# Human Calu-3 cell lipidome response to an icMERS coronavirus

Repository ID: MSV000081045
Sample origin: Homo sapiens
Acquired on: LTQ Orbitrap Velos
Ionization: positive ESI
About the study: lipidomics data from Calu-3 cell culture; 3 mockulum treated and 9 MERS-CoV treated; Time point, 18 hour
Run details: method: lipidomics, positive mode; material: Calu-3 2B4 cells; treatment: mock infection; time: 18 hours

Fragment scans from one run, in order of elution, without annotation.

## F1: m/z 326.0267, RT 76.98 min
238.095(8.6)
249.002(6.2)
250.964(8.5)
252.105(4.7)
266.010(100.0)
267.054(61.0)
268.261(5.9)
282.118(5.0)
290.363(11.8)
297.998(4.6)
307.380(11.3)
308.229(53.1)
309.259(19.1)

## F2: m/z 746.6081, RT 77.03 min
183.956(100.0)
605.596(75.0)
703.484(24.0)
704.586(4.7)
728.766(5.7)

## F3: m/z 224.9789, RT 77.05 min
95.120(5.6)
111.072(6.0)
123.159(6.2)
124.163(7.6)
137.050(7.3)
138.994(5.3)
143.004(4.2)
163.047(8.1)
165.032(19.3)
166.137(5.6)
168.119(7.8)
183.134(11.3)
184.036(5.4)
189.137(9.6)
207.128(100.0)
208.168(15.7)

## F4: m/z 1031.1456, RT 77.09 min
363.275(10.3)
426.174(8.1)
428.167(7.7)
437.012(7.6)
504.252(6.0)
546.507(12.0)
588.587(8.7)
642.211(10.0)
670.436(6.1)
696.087(5.9)
697.588(6.5)
701.987(7.2)
740.698(6.9)
759.764(6.8)
775.894(7.2)
889.270(6.1)
893.877(8.1)
906.044(11.8)
933.263(7.6)
940.967(8.4)
946.556(7.9)
949.930(11.8)
971.768(17.7)
973.772(10.2)
988.013(6.4)
1013.033(52.9)
1014.135(31.8)
1031.140(100.0)

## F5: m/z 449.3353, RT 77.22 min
85.086(7.3)
99.080(11.7)
141.072(51.0)
142.088(22.9)
143.168(7.9)
149.060(4.6)
261.205(4.4)
289.043(20.0)
290.119(39.5)
291.080(48.6)
295.306(8.3)
307.320(5.5)
308.323(14.3)
309.172(21.5)
350.340(6.8)
375.331(8.8)
389.414(28.9)
391.274(17.7)
403.656(9.7)
406.264(6.1)
407.343(8.8)
413.302(13.1)
414.210(4.2)
421.325(4.5)
431.403(100.0)
432.355(35.0)
433.286(13.4)
440.650(7.3)

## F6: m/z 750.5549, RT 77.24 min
184.101(5.5)
359.262(8.2)
361.375(21.0)
364.369(100.0)
387.334(67.2)
390.371(85.9)
392.435(28.0)
412.697(4.6)
609.664(15.6)
626.890(4.0)
690.581(8.5)
693.005(4.1)
707.579(36.0)
732.664(57.2)
733.849(7.1)

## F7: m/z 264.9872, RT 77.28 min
97.101(4.4)
221.993(6.6)
222.977(100.0)
223.979(73.2)
224.979(31.6)
247.242(10.9)
264.987(73.4)

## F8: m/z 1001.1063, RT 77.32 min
388.034(22.8)
424.011(14.1)
452.551(11.6)
596.629(15.4)
599.481(11.2)
600.818(17.2)
671.668(14.6)
681.778(11.0)
693.617(19.5)
744.861(12.5)
811.735(12.6)
824.934(15.4)
831.603(12.3)
832.637(18.8)
855.464(16.6)
885.056(12.4)
915.776(24.4)
916.411(14.7)
918.843(24.4)
924.085(12.0)
940.809(85.3)
942.727(12.2)
964.861(19.0)
965.676(19.5)
971.792(17.4)
983.264(100.0)
984.075(32.1)
993.120(25.3)

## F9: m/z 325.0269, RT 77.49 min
120.999(4.0)
123.034(8.1)
153.116(4.7)
165.069(4.3)
177.170(4.9)
179.040(10.8)
211.010(7.8)
227.111(4.2)
237.108(8.2)
239.209(6.9)
251.218(5.9)
264.957(84.4)
265.963(91.0)
266.981(52.8)
269.141(11.3)
271.254(4.6)
279.241(9.1)
283.041(16.7)
284.149(7.2)
289.192(14.5)
307.198(100.0)
308.304(17.0)

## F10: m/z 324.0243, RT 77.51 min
137.062(4.6)
140.108(4.1)
180.077(7.4)
192.147(6.5)
207.233(7.7)
225.126(7.2)
264.039(100.0)
265.047(72.6)
266.108(22.5)
268.303(7.5)
271.314(5.5)
278.172(8.9)
279.253(5.6)
282.207(8.1)
283.176(5.5)
292.284(4.1)
295.325(5.5)
296.301(6.3)
306.279(62.8)
307.234(43.2)

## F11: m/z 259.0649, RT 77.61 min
98.010(11.0)
109.072(6.3)
113.114(10.3)
133.066(5.8)
137.181(11.1)
140.170(12.6)
149.163(6.0)
153.177(16.5)
157.051(6.5)
158.061(6.9)
158.988(13.9)
174.069(7.0)
175.136(28.2)
189.200(29.9)
196.075(11.2)
197.165(8.5)
199.155(63.2)
200.051(7.7)
201.253(6.1)
202.114(6.3)
203.097(9.7)
216.976(89.6)
223.282(9.6)
227.086(7.3)
230.119(5.7)
231.248(17.0)
241.081(100.0)
242.121(36.6)

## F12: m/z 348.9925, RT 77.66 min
151.038(6.2)
195.182(10.7)
211.135(7.1)
217.083(6.5)
223.041(5.2)
259.093(5.1)
264.186(6.5)
289.206(21.9)
291.339(6.4)
303.232(8.6)
305.290(5.8)
307.166(6.1)
313.236(9.3)
322.200(5.2)
330.347(6.2)
331.288(100.0)
332.302(15.3)
332.989(6.9)

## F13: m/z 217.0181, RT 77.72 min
114.997(13.6)
128.967(7.0)
155.056(48.2)
157.025(100.0)
157.923(18.5)
158.974(16.5)
173.087(31.3)
175.096(8.6)
181.192(6.7)
188.951(8.1)
199.128(52.8)
200.153(4.8)

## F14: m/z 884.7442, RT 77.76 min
183.992(100.0)
504.531(11.8)
537.624(5.0)
599.720(7.5)
600.573(4.6)
601.731(12.0)
602.578(7.7)
627.971(13.0)
744.662(6.7)
799.726(10.2)
800.366(5.9)
802.254(5.5)
824.505(24.6)
825.650(22.2)
826.847(21.3)
840.898(8.0)
851.048(6.4)
854.682(8.6)
866.876(18.2)
867.813(17.6)

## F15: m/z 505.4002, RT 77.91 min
193.084(4.8)
203.125(7.8)
215.163(8.9)
239.255(10.8)
275.275(8.4)
287.164(5.5)
342.705(5.9)
373.337(5.5)
407.212(8.8)
417.305(7.0)
421.044(11.1)
423.107(17.0)
431.371(7.0)
439.395(10.5)
443.425(9.6)
444.419(11.1)
445.343(23.6)
447.051(25.9)
448.186(10.7)
456.087(7.5)
461.419(7.6)
464.199(5.4)
469.466(5.1)
470.445(5.4)
486.824(8.9)
487.596(100.0)
488.476(34.4)
496.931(43.0)

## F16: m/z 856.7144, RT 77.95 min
183.978(100.0)
771.769(5.2)
796.838(8.9)
797.767(30.8)
839.031(7.3)

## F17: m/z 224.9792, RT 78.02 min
123.074(5.5)
137.089(5.7)
151.111(6.2)
163.146(4.0)
165.203(13.0)
168.193(8.4)
179.144(29.0)
180.189(4.2)
181.199(6.1)
182.115(9.0)
183.106(14.4)
184.015(9.2)
189.224(8.4)
196.202(5.1)
197.223(8.6)
207.190(100.0)
208.237(18.1)

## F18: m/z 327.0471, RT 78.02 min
98.984(32.5)
174.993(12.1)
223.995(43.2)
224.979(52.6)
233.039(4.4)
249.974(24.9)
266.006(8.1)
266.983(88.3)
267.006(100.0)
267.962(4.8)
267.993(25.4)
309.176(4.9)

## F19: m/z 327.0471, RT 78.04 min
123.057(4.9)
133.014(9.2)
137.043(6.3)
155.063(4.8)
174.935(10.3)
177.118(8.5)
183.132(7.2)
195.162(5.7)
197.031(7.2)
221.077(5.5)
239.138(9.4)
250.949(53.7)
253.167(8.3)
266.947(100.0)
268.016(5.9)
269.101(9.1)
285.155(4.0)
291.195(12.3)
309.229(35.9)
310.187(12.1)

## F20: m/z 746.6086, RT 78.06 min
183.949(100.0)
605.560(89.4)
703.562(24.8)
704.524(9.2)
728.720(5.9)
729.765(7.2)

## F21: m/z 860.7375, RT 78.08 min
184.087(100.0)
185.030(34.2)
186.134(6.8)
474.729(7.1)
504.383(5.0)
589.573(5.4)
596.639(4.1)
604.278(8.6)
774.039(4.3)
800.757(6.0)
801.614(4.4)
802.996(9.3)
842.928(37.0)
843.940(24.3)

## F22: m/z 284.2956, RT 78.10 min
200.134(4.8)
224.280(11.3)
225.193(6.1)
242.111(6.7)
249.239(42.0)
266.272(32.9)
267.226(100.0)
268.170(8.7)

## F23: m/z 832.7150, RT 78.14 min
183.995(100.0)
300.367(13.3)
773.559(6.8)
814.900(4.6)

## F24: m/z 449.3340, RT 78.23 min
85.077(13.1)
99.048(6.8)
141.039(33.9)
142.159(23.1)
143.181(8.3)
179.067(6.0)
267.222(4.3)
289.219(12.6)
290.185(21.7)
291.195(27.1)
307.288(5.7)
308.212(13.7)
309.168(6.8)
333.376(4.3)
347.340(5.5)
365.140(5.1)
389.298(21.8)
390.331(11.6)
391.210(14.9)
392.377(8.9)
393.355(4.1)
405.480(6.6)
413.431(6.6)
414.344(9.1)
415.409(5.9)
431.440(100.0)
432.398(11.3)
433.251(6.8)

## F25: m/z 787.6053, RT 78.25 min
183.941(100.0)
524.391(4.6)
552.711(15.2)
603.654(7.3)
647.593(15.8)
728.656(4.0)
729.661(10.9)
730.725(5.0)
745.543(5.4)
770.509(16.3)
771.603(11.9)

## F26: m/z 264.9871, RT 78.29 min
221.993(6.6)
222.977(100.0)
223.978(77.1)
224.979(25.3)
247.243(9.5)
264.987(84.4)

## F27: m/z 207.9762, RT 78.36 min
116.051(1.2)
148.113(1.8)
151.123(1.3)
166.087(3.5)
166.122(1.3)
190.123(2.5)
190.158(1.3)
191.118(0.9)
207.976(100.0)

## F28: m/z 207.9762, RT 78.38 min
96.003(10.6)
99.040(5.4)
113.088(14.4)
125.086(6.0)
134.120(15.6)
148.103(52.5)
151.076(21.4)
152.180(10.2)
161.199(13.7)
165.173(52.4)
166.069(43.6)
166.930(47.7)
180.151(72.8)
189.158(10.2)
190.129(67.7)
191.197(100.0)

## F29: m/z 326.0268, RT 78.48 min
266.001(100.0)
267.011(41.4)
284.143(4.7)
308.288(28.3)
309.210(14.4)

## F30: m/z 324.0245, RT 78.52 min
151.129(4.9)
170.156(5.0)
179.215(4.3)
195.197(5.7)
196.035(4.1)
209.019(16.0)
219.051(6.0)
237.098(4.4)
239.163(4.2)
251.303(9.7)
253.079(8.9)
260.206(4.8)
263.183(5.4)
264.063(100.0)
264.944(93.8)
266.052(45.0)
267.004(8.8)
268.235(6.6)
282.162(13.7)
282.855(8.1)
288.011(5.8)
289.264(4.3)
296.222(5.8)
305.291(14.8)
306.347(94.5)
307.226(28.3)
308.033(4.4)

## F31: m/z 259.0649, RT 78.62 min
89.883(2.5)
99.960(2.9)
112.953(2.8)
114.890(3.0)
133.106(1.9)
137.934(4.3)
139.058(3.3)
151.081(2.8)
152.195(5.9)
156.877(6.5)
161.103(2.7)
170.061(2.6)
175.129(5.7)
198.934(16.3)
201.138(10.5)
212.862(1.8)
214.221(4.2)
217.114(28.1)
217.763(2.0)
228.975(3.6)
241.198(43.4)
242.152(16.5)
259.065(100.0)

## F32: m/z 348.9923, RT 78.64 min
186.995(4.7)
189.102(8.0)
193.228(6.8)
195.092(8.0)
211.237(6.6)
232.828(7.2)
234.116(4.7)
236.981(5.0)
239.274(4.1)
243.251(4.9)
251.233(4.2)
261.200(7.3)
266.909(7.5)
273.081(4.2)
277.141(4.3)
289.173(22.4)
291.292(11.4)
292.120(5.6)
293.098(8.4)
295.209(5.2)
303.337(7.7)
304.261(4.3)
306.129(8.6)
307.069(4.7)
313.229(7.8)
331.367(100.0)
332.281(15.5)
340.306(8.7)

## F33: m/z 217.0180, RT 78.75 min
111.097(13.0)
130.039(5.7)
155.018(66.3)
157.151(45.7)
158.001(12.3)
159.024(6.1)
161.164(5.9)
163.185(4.6)
171.131(4.8)
173.035(75.3)
175.081(12.1)
175.967(9.6)
189.145(8.8)
199.071(100.0)
200.146(9.1)

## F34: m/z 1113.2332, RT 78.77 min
259.198(16.4)
309.318(12.1)
409.029(14.5)
531.185(17.2)
605.708(11.5)
616.672(10.2)
695.756(9.8)
715.686(11.8)
719.456(19.0)
781.603(10.0)
853.777(10.2)
859.692(12.0)
880.861(14.1)
955.655(10.6)
979.798(13.1)
1025.418(20.9)
1027.772(15.8)
1028.488(14.5)
1032.281(11.6)
1034.028(11.5)
1050.702(27.7)
1052.470(21.6)
1053.097(14.2)
1053.940(12.7)
1076.868(17.3)
1095.210(97.9)
1096.067(100.0)
1096.671(35.1)

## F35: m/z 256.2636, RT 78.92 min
85.051(4.7)
111.006(2.2)
116.037(3.9)
124.986(3.5)
126.914(2.5)
128.161(1.3)
137.057(2.9)
140.147(2.9)
154.083(2.4)
156.147(1.2)
168.136(1.5)
170.166(2.2)
178.052(1.6)
179.013(1.3)
180.133(5.6)
181.169(1.3)
184.040(2.5)
193.111(1.3)
196.175(19.6)
198.209(7.1)
210.122(2.3)
214.073(20.5)
220.138(2.9)
221.178(2.7)
222.250(1.2)
238.121(16.8)
239.249(29.5)
256.266(100.0)

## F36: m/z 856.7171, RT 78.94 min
183.946(100.0)
574.524(5.9)
600.555(4.0)
769.527(4.5)
771.649(5.1)
796.634(16.8)
797.615(36.4)
838.719(15.0)

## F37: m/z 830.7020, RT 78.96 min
183.952(100.0)
574.688(4.2)
689.682(13.6)
770.868(4.8)
771.708(5.8)
812.950(8.9)

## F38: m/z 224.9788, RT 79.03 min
85.118(4.4)
125.162(4.5)
140.147(4.0)
151.054(10.3)
165.157(9.2)
167.041(4.8)
168.172(11.9)
179.089(31.9)
183.059(10.1)
184.106(15.1)
189.122(6.2)
197.196(9.0)
207.135(100.0)
208.123(22.2)

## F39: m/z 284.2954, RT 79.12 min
122.939(4.7)
225.179(4.8)
226.004(5.8)
238.188(5.8)
239.195(4.2)
242.151(6.6)
247.159(6.8)
248.157(5.6)
249.242(41.5)
266.142(36.0)
267.230(100.0)

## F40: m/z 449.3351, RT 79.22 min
85.073(20.2)
99.098(10.0)
123.028(4.7)
141.030(38.0)
142.143(29.8)
151.069(6.4)
289.319(18.5)
290.205(32.7)
291.189(41.3)
295.168(5.0)
308.316(9.1)
309.270(23.3)
334.325(4.8)
361.247(5.4)
364.272(6.0)
375.373(5.2)
379.422(4.8)
387.266(9.6)
389.275(40.2)
390.468(7.9)
391.271(41.1)
393.221(5.7)
405.403(4.8)
406.267(9.5)
431.382(100.0)
432.381(18.2)
433.319(5.4)
434.331(5.0)

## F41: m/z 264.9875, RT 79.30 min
221.993(5.0)
222.977(100.0)
223.978(75.3)
224.979(25.6)
247.242(9.6)
264.987(80.5)

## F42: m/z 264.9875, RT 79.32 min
95.128(5.0)
97.086(4.0)
109.091(6.9)
111.027(5.3)
123.061(5.6)
137.087(5.6)
149.077(13.1)
151.129(11.0)
153.115(4.3)
177.136(9.7)
207.027(5.0)
247.206(100.0)

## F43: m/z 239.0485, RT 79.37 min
116.968(39.9)
117.971(16.8)
138.001(81.9)
156.011(8.2)
162.001(39.6)
179.027(100.0)
180.011(7.3)
180.995(56.8)
182.154(19.9)
195.037(4.2)
196.040(34.2)
196.169(7.1)
197.041(79.9)
221.202(5.2)
222.186(6.4)

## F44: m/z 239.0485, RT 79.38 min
125.060(4.0)
133.100(4.5)
178.159(4.6)
178.993(100.0)
180.104(4.3)
181.023(6.9)
182.030(4.2)
195.012(7.8)
196.148(19.2)
197.047(52.4)
203.247(7.0)
221.155(48.2)
222.189(11.6)

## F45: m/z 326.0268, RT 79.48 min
266.012(100.0)
267.042(58.7)
268.190(6.8)
284.161(5.2)
307.234(10.0)
308.316(34.6)
309.262(16.4)

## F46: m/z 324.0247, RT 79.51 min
99.073(4.3)
180.085(11.6)
192.111(4.2)
194.144(4.8)
195.081(5.0)
239.078(9.5)
263.112(4.7)
264.091(100.0)
265.054(89.3)
266.007(28.6)
267.116(9.7)
278.282(9.4)
279.208(8.2)
282.294(14.6)
283.052(7.1)
289.269(11.0)
306.233(81.2)
307.270(39.4)

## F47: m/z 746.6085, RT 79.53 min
183.981(100.0)
604.851(5.8)
605.612(77.9)
703.511(26.6)
704.592(6.7)
728.734(11.9)
729.659(8.4)

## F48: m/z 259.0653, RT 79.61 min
60.947(4.3)
123.072(8.2)
130.045(7.6)
131.863(10.7)
132.939(7.0)
145.104(5.4)
147.037(15.2)
149.060(4.3)
154.149(7.4)
157.104(29.0)
171.148(15.1)
175.018(23.5)
176.995(7.3)
180.005(4.4)
182.195(14.7)
189.947(10.9)
199.211(47.5)
201.026(24.6)
203.252(14.9)
213.208(7.4)
217.135(82.9)
218.078(11.3)
224.040(6.0)
231.196(17.9)
236.092(8.4)
241.149(100.0)
242.212(4.3)

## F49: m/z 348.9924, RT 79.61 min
99.035(29.1)
109.101(46.6)
117.142(26.0)
148.884(28.3)
177.783(28.1)
207.260(24.7)
224.206(25.8)
247.262(32.1)
286.199(25.3)
288.982(100.0)
325.322(28.7)

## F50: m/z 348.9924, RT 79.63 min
123.034(11.3)
133.046(10.7)
163.025(7.2)
167.049(6.0)
178.029(9.0)
179.055(8.3)
195.055(12.9)
215.014(10.6)
223.215(6.0)
232.286(6.8)
247.103(9.0)
251.205(8.6)
261.281(19.2)
267.047(24.8)
271.294(5.8)
285.182(9.1)
289.147(31.4)
289.848(9.8)
291.174(26.8)
303.300(33.3)
307.102(26.1)
313.315(19.3)
314.370(7.3)
330.224(19.8)
331.380(100.0)
332.297(17.9)
339.984(17.9)
341.087(9.7)

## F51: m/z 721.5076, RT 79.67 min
184.044(61.7)
184.912(10.9)
255.153(7.3)
323.339(6.7)
393.196(9.5)
427.369(7.9)
533.619(18.0)
539.343(12.8)
547.691(8.2)
557.098(9.6)
580.585(13.3)
591.381(10.3)
600.016(9.7)
623.694(12.5)
637.314(10.4)
647.595(6.8)
661.696(23.6)
662.803(8.9)
673.463(9.5)
679.647(9.0)
686.878(10.7)
702.928(12.7)
703.669(100.0)
704.695(39.6)
705.705(19.9)
706.935(8.8)
708.468(17.1)
713.182(7.7)
